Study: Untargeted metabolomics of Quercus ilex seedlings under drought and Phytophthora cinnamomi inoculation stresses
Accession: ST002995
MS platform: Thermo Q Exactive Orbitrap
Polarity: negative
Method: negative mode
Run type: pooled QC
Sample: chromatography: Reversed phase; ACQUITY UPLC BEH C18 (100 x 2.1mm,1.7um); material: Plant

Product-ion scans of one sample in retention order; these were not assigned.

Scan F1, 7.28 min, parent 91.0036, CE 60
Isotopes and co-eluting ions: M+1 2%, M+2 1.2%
mass	rel. int.
57.319	1000
60.645	912
54.810	887
53.909	827
64.226	815

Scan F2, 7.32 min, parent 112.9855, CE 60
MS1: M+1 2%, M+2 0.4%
mass	rel. int.
68.996	1000

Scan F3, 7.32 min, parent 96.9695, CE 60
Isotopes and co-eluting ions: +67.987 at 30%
mass	rel. int.
78.959	1000
96.970	82

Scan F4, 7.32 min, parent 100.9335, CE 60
mass	rel. int.
100.934	1000
83.931	180
73.029	11

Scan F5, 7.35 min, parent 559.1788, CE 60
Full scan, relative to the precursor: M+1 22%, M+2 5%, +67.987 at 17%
mass	rel. int.
78.959	1000
96.970	633
68.996	277
112.986	124

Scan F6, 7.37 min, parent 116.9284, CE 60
mass	rel. int.
116.929	1000
99.926	919

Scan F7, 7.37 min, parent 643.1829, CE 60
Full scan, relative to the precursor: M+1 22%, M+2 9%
mass	rel. int.
112.986	1000
68.996	205

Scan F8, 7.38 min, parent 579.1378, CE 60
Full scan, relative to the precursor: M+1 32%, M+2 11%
mass	rel. int.
116.929	1000
99.926	457

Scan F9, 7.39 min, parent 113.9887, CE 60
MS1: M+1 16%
mass	rel. int.
68.996	1000
69.999	922
113.989	51

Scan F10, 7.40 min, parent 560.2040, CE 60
mass	rel. int.
68.996	1000
78.959	738
112.986	480
96.970	473

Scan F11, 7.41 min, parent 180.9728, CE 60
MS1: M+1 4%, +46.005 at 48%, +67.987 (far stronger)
mass	rel. int.
68.996	1000
112.986	415
86.986	224
78.959	40

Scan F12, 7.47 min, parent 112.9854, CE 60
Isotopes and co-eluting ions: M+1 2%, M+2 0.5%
mass	rel. int.
68.996	1000

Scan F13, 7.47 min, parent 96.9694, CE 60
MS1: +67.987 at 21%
mass	rel. int.
78.959	1000
96.970	91

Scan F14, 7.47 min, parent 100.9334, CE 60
mass	rel. int.
100.934	1000
83.931	191
73.029	16
59.014	11

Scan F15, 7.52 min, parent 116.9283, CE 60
mass	rel. int.
116.929	1000
99.926	912

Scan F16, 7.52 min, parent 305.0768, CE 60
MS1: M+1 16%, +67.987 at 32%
mass	rel. int.
78.959	1000
96.970	581
116.929	285
68.996	272
59.014	235
146.961	189
185.119	164
112.986	118
174.956	108
99.926	98
118.966	88
191.055	57
264.128	52
108.032	49
100.934	46
211.978	42
87.961	41

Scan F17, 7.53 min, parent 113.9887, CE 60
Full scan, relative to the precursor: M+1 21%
mass	rel. int.
68.996	1000
69.999	944
113.989	45

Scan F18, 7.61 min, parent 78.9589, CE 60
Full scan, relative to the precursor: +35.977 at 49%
mass	rel. int.
78.959	1000
62.964	9

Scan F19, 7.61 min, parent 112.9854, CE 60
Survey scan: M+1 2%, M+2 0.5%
mass	rel. int.
68.996	1000

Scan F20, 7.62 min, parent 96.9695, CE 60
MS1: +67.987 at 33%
mass	rel. int.
78.959	1000
96.970	82

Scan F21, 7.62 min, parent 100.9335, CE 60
mass	rel. int.
100.934	1000
83.931	177
73.029	13

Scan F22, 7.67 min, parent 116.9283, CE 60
mass	rel. int.
116.929	1000
99.926	954

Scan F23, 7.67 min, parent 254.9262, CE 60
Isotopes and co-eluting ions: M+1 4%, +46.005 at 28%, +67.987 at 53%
mass	rel. int.
78.959	1000
186.939	306

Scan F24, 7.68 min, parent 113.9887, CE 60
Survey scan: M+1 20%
mass	rel. int.
68.996	1000
69.999	979
113.989	55

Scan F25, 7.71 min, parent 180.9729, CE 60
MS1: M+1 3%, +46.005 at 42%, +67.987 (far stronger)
mass	rel. int.
68.996	1000
112.986	468
86.986	234

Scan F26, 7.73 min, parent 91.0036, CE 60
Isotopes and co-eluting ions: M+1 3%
mass	rel. int.
76.938	1000
72.309	983
50.368	941

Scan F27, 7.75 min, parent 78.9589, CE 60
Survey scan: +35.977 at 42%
mass	rel. int.
78.959	1000
62.964	7

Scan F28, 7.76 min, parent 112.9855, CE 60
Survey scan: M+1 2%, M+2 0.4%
mass	rel. int.
68.996	1000

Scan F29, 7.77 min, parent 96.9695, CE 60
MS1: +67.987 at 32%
mass	rel. int.
78.959	1000
96.970	85

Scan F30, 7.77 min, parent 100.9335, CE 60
mass	rel. int.
100.934	1000
83.931	183
73.029	10
